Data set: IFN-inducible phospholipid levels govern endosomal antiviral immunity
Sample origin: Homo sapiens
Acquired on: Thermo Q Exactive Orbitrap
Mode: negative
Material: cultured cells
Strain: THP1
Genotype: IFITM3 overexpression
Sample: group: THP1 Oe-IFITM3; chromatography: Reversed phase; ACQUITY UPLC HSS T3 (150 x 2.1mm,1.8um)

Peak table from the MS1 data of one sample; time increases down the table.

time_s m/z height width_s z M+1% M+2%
363 345.2454 7.1e3 10 - - -
363 207.1393 5.6e3 42 - - -
363 492.1670 5.0e3 11 - - -
363 172.0977 4.6e3 34 - - -
363 1380.9964 4.5e3 8 - - -
363 280.2375 4.5e3 5 - - -
364 205.1097 5.6e3 43 - - -
364 198.8646 5.2e3 10 - - -
364 205.9626 4.6e3 49 - - -
364 194.9887 4.1e3 18 - - -
364 337.1859 3.3e4 29 - - -
364 269.1519 7.5e3 39 - - -
364 409.1684 6.7e3 14 - - -
364 461.1552 6.6e3 38 - - -
364 426.1379 6.1e3 15 - - -
364 266.8632 5.3e3 73 - - -
364 778.6000 5.1e3 13 - - -
364 243.1609 4.6e3 118 - - -
364 163.8400 4.1e3 15 - - -
365 429.3351 3.4e4 5 1 23 -
365 415.3195 2.4e4 5 - - -
365 465.1040 1.6e4 14 - - -
365 283.2293 1.5e4 96 - - -
365 347.2611 1.1e4 5 - - -
365 272.2324 7.2e3 17 - - -
365 293.2500 6.3e3 116 - - -
365 211.9296 5.8e3 84 - - -
365 179.0825 5.0e3 51 - - -
365 228.1692 4.8e3 19 - - -
365 279.1647 4.5e3 12 - - -
365 254.9982 4.3e3 20 - - -
366 425.1116 2.2e4 13 1 37 -
366 498.2647 1.6e4 5 - - -
366 475.1768 1.2e4 10 - - -
366 423.1632 9.0e3 9 - - -
366 502.1467 8.4e3 13 - - -
366 244.8980 6.9e3 11 - - -
366 299.2242 6.0e3 27 - - -
366 204.9406 5.9e3 14 - - -
366 506.1499 4.2e3 10 - - -
367 407.2668 8.0e4 5 1 22 -
367 393.2511 4.4e4 5 1 21 -
367 183.0116 2.6e4 13 - - -
367 488.1309 8.0e3 14 - - -
367 239.8721 8.0e3 44 3 54 -
367 381.1149 7.7e3 8 - - -
367 255.2475 7.1e3 6 - - -
367 217.8787 7.0e3 16 - - -
367 483.1752 6.7e3 18 - - -
367 385.1730 6.5e3 12 - - -
367 199.8511 6.0e3 23 - - -
367 342.1307 5.6e3 4 - - -
367 255.1612 5.2e3 45 - - -
367 469.1596 5.0e3 8 - - -
367 158.0900 4.8e3 69 - - -
367 256.2009 4.6e3 27 - - -
367 202.9034 4.3e3 11 - - -
367 410.1636 8.7e4 14 1 23 5
367 150.0667 2.2e4 5 - - -
367 407.2255 1.2e4 14 - - -
367 673.3608 1.2e4 8 1 52 -
367 385.1415 7.3e3 12 - - -
367 192.8564 6.7e3 21 - - -
367 487.1328 6.4e3 11 - - -
367 172.8301 6.3e3 9 - - -
367 445.1454 6.1e3 11 - - -
367 214.8518 5.3e3 65 - - -
367 165.8370 4.5e3 10 - - -
367 181.8571 4.4e3 7 - - -
367 465.1473 4.2e3 15 - - -
368 407.1890 5.9e4 13 1 22 -
368 393.1736 5.6e4 15 1 23 -
368 600.3337 4.0e4 4 1 44 -
368 586.3174 2.9e4 4 1 36 -
368 383.1449 1.8e4 14 - - -
368 651.3788 9.9e3 7 1 53 -
368 201.8592 9.3e3 20 - - -
368 489.1924 9.2e3 13 - - -
368 507.1499 7.5e3 24 1 45 -
368 583.1518 6.7e3 14 - - -
368 466.1064 6.4e3 7 - - -
368 167.0711 5.8e3 35 - - -
368 584.1509 5.6e3 16 - - -
368 437.1995 5.5e3 8 - - -
368 503.1480 5.5e3 14 - - -
368 570.1342 5.3e3 8 - - -
368 341.2709 4.9e3 13 - - -
368 210.9317 4.8e3 84 - - -
368 284.1960 4.3e3 15 - - -
369 242.8736 1.0e4 64 - - -
369 501.1487 9.9e3 11 - - -
369 255.2472 7.4e3 5 - - -
369 219.9780 6.4e3 213 - - -
369 437.1095 5.3e3 13 - - -
369 229.1096 5.2e3 3 - - -
369 181.0869 5.1e3 78 - - -
369 291.0088 5.1e3 25 - - -
369 465.1293 4.8e3 13 - - -
369 764.5839 4.7e3 4 - - -
369 325.7955 4.6e3 7 - - -
369 217.1098 4.6e3 21 - - -
370 234.8729 1.3e4 37 - - -
370 332.1755 6.0e3 17 - - -
370 467.1978 5.7e3 12 - - -
370 270.8610 5.4e3 28 - - -
370 183.0774 5.1e3 36 - - -
370 1165.9918 4.9e3 12 - - -
370 409.1472 4.8e3 11 - - -
370 253.1455 4.8e3 10 - - -
370 305.0243 4.8e3 6 - - -
370 195.1028 4.7e3 99 - - -
370 157.0510 4.6e3 8 - - -
370 241.1201 4.4e3 8 - - -
370 297.1454 4.3e3 9 - - -
370 245.8956 6.3e3 20 - - -
370 489.2289 5.4e3 14 - - -
370 220.9140 4.4e3 4 - - -
370 335.1912 4.3e3 10 - - -
371 271.2291 3.7e4 21 - - -
371 562.3176 2.5e4 4 1 27 -
371 621.3074 1.4e4 4 - - -
371 237.1868 5.3e3 85 - - -
371 453.1824 5.0e3 6 - - -
371 223.0205 4.6e3 52 - - -
371 203.0939 4.6e3 14 - - -
371 403.1296 4.4e3 6 - - -
372 576.3334 2.4e4 4 1 40 -
372 257.2133 6.4e3 91 - - -
372 215.1293 5.6e3 66 - - -
372 311.1365 4.6e3 23 - - -
373 323.2606 5.8e3 16 - - -
373 367.2175 2.0e4 4 - - -
373 309.2813 5.1e3 29 - - -
373 153.0553 4.9e3 41 - - -
373 339.3284 4.6e3 34 - - -
373 205.1600 4.4e3 8 - - -
373 385.9659 4.1e3 6 - - -
373 266.1525 4.1e3 9 - - -
373 1281.0017 4.1e3 5 - - -
374 192.1144 6.2e3 21 - - -
374 152.0349 4.8e3 11 - - -
375 214.8468 4.5e3 6 - - -
375 310.2402 4.3e3 8 - - -
376 526.3175 2.3e4 4 1 32 -
376 512.3016 2.0e4 4 1 35 -
376 321.2449 8.7e3 8 - - -
376 778.5999 5.2e3 14 - - -
376 209.1299 5.1e3 21 - - -
376 200.1375 4.3e3 14 - - -
376 1480.9906 4.3e3 9 - - -
376 150.0668 2.0e4 8 - - -
376 166.0983 4.6e3 72 - - -
376 453.9538 4.5e3 11 - - -
377 498.2650 8.8e4 4 1 32 -
377 242.1850 4.9e3 32 - - -
377 834.6248 4.8e3 11 - - -
377 816.6152 4.5e3 6 - - -
377 452.2803 4.2e3 2 - - -
377 1380.9960 5.5e3 19 - - -
378 233.8679 5.3e3 66 - - -
379 557.3357 1.0e4 9 - - -
379 714.5474 4.9e3 15 - - -
380 538.3175 1.2e4 4 - - -
380 552.3333 1.2e4 4 - - -
380 255.2465 6.1e3 14 - - -
380 437.1094 4.2e3 12 - - -
380 157.8715 4.2e3 5 - - -
380 150.0667 2.0e4 6 - - -
380 571.2917 1.8e4 4 - - -
380 474.2646 1.4e4 4 1 29 -
380 178.8803 5.0e3 23 - - -
380 216.1246 4.5e3 13 - - -
381 384.9679 6.4e3 40 - - -
382 411.2440 1.2e4 6 - - -
382 316.9800 4.8e3 7 - - -
382 199.8511 4.3e3 16 - - -
382 597.3071 6.5e3 4 - - -
382 246.9820 5.8e3 29 - - -
382 411.0960 4.2e3 14 - - -
383 408.3137 4.9e4 7 1 22 -
383 653.3046 4.3e4 4 1 36 -
383 422.3296 4.2e4 7 1 36 -
383 448.1398 4.8e3 6 - - -
383 255.0888 4.3e3 6 - - -
383 299.2605 4.0e4 12 1 22 -
383 593.1633 3.4e4 4 1 50 -
383 394.2982 2.6e4 7 1 29 -
383 403.1966 1.8e4 22 1 23 -
383 522.2861 1.0e4 4 - - -
383 656.1591 8.8e3 3 1 43 -
383 343.1719 7.8e3 3 - - -
383 370.9523 5.7e3 48 - - -
383 311.1515 4.7e3 10 - - -
384 255.2476 7.2e3 15 - - -
384 485.2842 6.1e3 7 - - -
384 384.1448 5.4e3 4 - - -
384 268.2374 5.1e3 131 - - -
384 836.5464 4.3e3 10 - - -
384 170.0821 4.2e3 13 - - -
385 526.2806 5.3e3 3 - - -
385 368.1494 5.1e3 5 - - -
385 232.9662 5.0e3 19 - - -
385 250.1458 3.1e4 6 - - -
385 455.2703 7.6e3 4 - - -
385 283.2492 4.1e3 13 - - -
386 452.9557 5.1e3 29 - - -
386 158.9777 5.0e3 5 - - -
386 342.1301 4.8e3 31 - - -
386 172.0977 4.1e3 6 - - -
387 156.0662 4.8e3 84 - - -
387 167.0711 4.5e3 19 - - -
387 849.6450 4.5e3 6 - - -
388 1165.9909 5.6e3 20 - - -
388 288.9489 5.4e3 93 - - -
388 499.2967 6.3e3 3 - - -
388 385.9658 4.2e3 13 - - -
389 391.0228 6.8e3 48 - - -
389 178.9657 4.9e3 32 - - -
390 621.3070 6.9e3 4 - - -
390 450.2647 9.7e3 3 - - -
390 316.9799 4.4e3 4 - - -
391 303.2013 7.5e3 15 - - -
391 237.9511 6.1e3 99 - - -
391 249.1503 4.2e3 6 - - -
391 214.1534 5.8e3 59 - - -
391 403.1294 4.5e3 18 - - -
391 241.1202 4.1e3 8 - - -
392 196.9945 4.3e3 9 - - -
392 223.0829 4.3e3 6 - - -
392 367.3598 4.2e3 5 - - -
392 305.0246 4.1e3 15 - - -
393 471.2691 8.5e3 2 - - -
393 232.8700 5.0e3 11 - - -
393 371.9502 4.7e3 13 - - -
393 415.2720 4.4e3 10 - - -
395 221.1552 3.1e4 5 1 20 -
395 478.2961 6.3e3 4 - - -
395 552.3333 5.9e4 4 1 27 -
395 307.1963 5.1e4 5 1 15 -
395 538.3175 5.0e4 4 1 31 -
395 365.2380 2.0e4 3 - - -
395 313.0800 9.0e3 3 - - -
395 425.1115 4.9e3 11 - - -
396 597.3073 2.8e4 4 1 27 -
396 171.9575 5.8e3 139 - - -
396 181.0870 4.6e3 31 - - -
396 483.2748 2.3e4 4 1 36 -
396 523.2887 6.9e3 6 - - -
396 461.1546 6.2e3 7 - - -
397 367.2455 4.2e3 11 - - -
398 297.2448 6.4e4 81 1 26 -
398 402.1334 8.0e3 107 - - -
398 232.0622 4.6e3 4 - - -
398 194.8834 4.5e3 19 - - -
398 509.2903 3.7e4 4 1 23 -
398 522.2860 1.8e4 6 - - -
398 423.1843 7.0e3 16 - - -
398 165.8370 5.9e3 16 - - -
398 163.8400 5.9e3 14 - - -
398 270.8611 5.8e3 122 - - -
398 598.1663 5.5e3 5 - - -
398 172.8301 5.0e3 12 - - -
398 325.1662 4.9e3 14 - - -
398 220.9554 4.8e3 128 - - -
398 193.0871 4.5e3 20 - - -
399 150.0668 2.3e4 18 - - -
399 479.1198 1.5e4 12 1 33 -
399 503.1318 9.6e3 6 - - -
399 437.1788 8.4e3 8 - - -
399 602.3486 7.9e3 8 - - -
399 285.2448 6.1e3 27 - - -
399 217.1098 6.1e3 7 - - -
399 255.1361 6.0e3 23 - - -
399 199.8511 5.9e3 79 - - -
399 192.1144 5.8e3 11 - - -
399 501.1488 5.5e3 9 - - -
399 222.1253 5.5e3 26 - - -
399 180.9234 4.9e3 21 - - -
399 266.1524 4.8e3 32 - - -
399 673.4841 4.5e3 22 - - -
399 207.1393 4.4e3 34 - - -
399 517.1602 4.3e3 3 - - -
400 407.1891 5.8e4 12 1 26 -
400 249.1503 4.1e4 5 - - -
400 183.0118 2.4e4 12 - - -
400 421.2412 1.2e4 9 - - -
400 258.9017 1.0e4 14 - - -
400 588.3329 9.8e3 6 - - -
400 236.8711 8.8e3 86 - - -
400 679.4097 8.2e3 7 - - -
400 272.8619 8.1e3 166 - - -
400 516.1623 7.2e3 11 - - -
400 176.9302 6.7e3 55 - - -
400 506.1825 6.6e3 12 - - -
400 399.1569 6.5e3 9 - - -
400 255.2470 6.4e3 14 - - -
400 271.1928 6.4e3 73 - - -
400 475.1765 6.0e3 16 - - -
400 269.8622 5.5e3 119 - - -
400 255.0888 5.5e3 11 - - -
400 325.3126 5.4e3 43 - - -
400 503.2446 5.1e3 9 - - -
400 416.0235 4.9e3 9 - - -
400 256.2009 4.4e3 13 - - -
400 211.0635 4.3e3 12 - - -
400 198.8645 4.2e3 24 - - -
400 371.1571 4.2e3 21 - - -
401 421.2049 6.2e4 11 1 21 -
401 200.8591 3.5e4 69 - - -
401 439.1271 2.4e4 10 1 33 -
401 701.3916 1.2e4 6 - - -
401 489.1926 1.1e4 14 - - -
401 196.9021 7.5e3 11 - - -
401 192.9115 7.2e3 47 - - -
401 502.1467 6.5e3 13 - - -
401 481.2135 5.6e3 5 - - -
401 299.1602 5.1e3 32 - - -
401 220.9141 4.9e3 26 - - -
401 183.0774 4.8e3 6 - - -
401 584.1499 4.8e3 7 - - -
401 214.8518 4.6e3 20 - - -
401 197.8523 4.1e3 16 - - -
401 397.1606 1.6e4 13 - - -
401 524.2799 1.1e4 4 - - -
401 503.2085 9.3e3 13 - - -
401 515.1640 7.9e3 11 - - -
401 497.1901 7.1e3 11 - - -
401 437.1093 6.2e3 19 - - -
401 264.1981 5.5e3 37 - - -
401 167.1075 4.7e3 45 - - -
402 1027.6458 6.0e3 6 - - -
402 253.1456 5.9e3 32 - - -
402 423.1631 5.5e3 14 - - -
402 216.8806 4.2e3 21 - - -
403 626.3494 2.0e4 5 - - -
403 612.3336 1.6e4 4 1 43 -
403 228.1692 4.5e3 26 - - -
403 225.1250 4.2e3 19 - - -
404 564.3330 3.9e4 4 1 27 -
404 150.0668 2.0e4 24 - - -
404 315.8951 7.9e3 42 - - -
404 281.2135 7.3e3 46 - - -
404 593.1624 4.7e3 8 - - -
404 265.2184 4.6e3 18 - - -
404 242.1852 4.3e3 6 - - -
404 205.1097 4.1e3 9 - - -
404 216.9980 4.1e3 31 - - -
404 578.3490 4.3e4 4 1 25 -
404 450.2646 4.2e4 4 1 25 -
404 275.2028 1.8e4 4 - - -
404 367.2326 9.4e3 12 - - -
404 969.6041 8.7e3 6 1 57 -
404 241.1202 5.0e3 11 - - -
405 597.3071 1.0e4 3 - - -
405 461.1545 6.7e3 42 - - -
405 475.2016 6.4e3 34 - - -
405 983.6185 6.4e3 6 1 88 -
405 790.5618 5.2e3 25 - - -
405 280.2373 4.3e3 6 - - -
405 153.0552 4.1e3 9 - - -
406 939.5948 8.1e3 7 - - -
406 812.5473 5.1e3 13 - - -
406 343.2034 4.1e3 10 - - -
406 208.9403 4.8e3 41 - - -
406 419.3218 4.5e3 4 - - -
407 925.5781 8.2e3 8 1 78 -
407 255.1613 5.0e3 15 - - -
407 411.0958 4.8e3 8 - - -
407 673.4836 4.5e3 5 - - -
408 648.3418 6.5e4 3 1 31 -
408 220.9141 5.1e3 5 - - -
408 297.2084 4.7e3 8 - - -
409 653.3046 2.9e4 4 1 42 -
409 384.9680 4.9e3 12 - - -
409 192.1030 4.2e3 10 - - -
410 217.1098 5.1e3 4 - - -
410 205.1600 4.3e3 34 - - -
410 195.1391 4.8e3 5 - - -
410 195.1028 4.2e3 6 - - -
410 197.0821 4.1e3 11 - - -
411 417.2124 7.8e4 21 1 29 5
411 509.2906 6.8e4 4 1 30 -
411 881.5525 1.3e4 7 1 57 -
411 895.5673 1.3e4 7 1 41 -
412 524.2805 3.8e4 4 1 31 -
412 500.2808 1.5e4 6 1 38 -
412 196.9944 4.1e3 13 - - -
412 194.8834 4.1e3 7 - - -
412 435.2537 4.5e3 14 - - -
413 407.2222 1.1e4 13 - - -
413 602.3494 2.3e4 4 1 37 -
413 588.3335 2.2e4 4 1 32 -
413 837.5245 1.5e4 6 1 46 -
413 851.5414 1.4e4 6 1 78 -
413 430.2909 5.4e3 8 - - -
413 373.0119 4.7e3 13 - - -
413 171.0272 4.5e3 19 - - -
413 181.0869 4.2e3 10 - - -
414 448.1394 5.2e3 9 - - -
414 160.0724 4.4e3 7 - - -
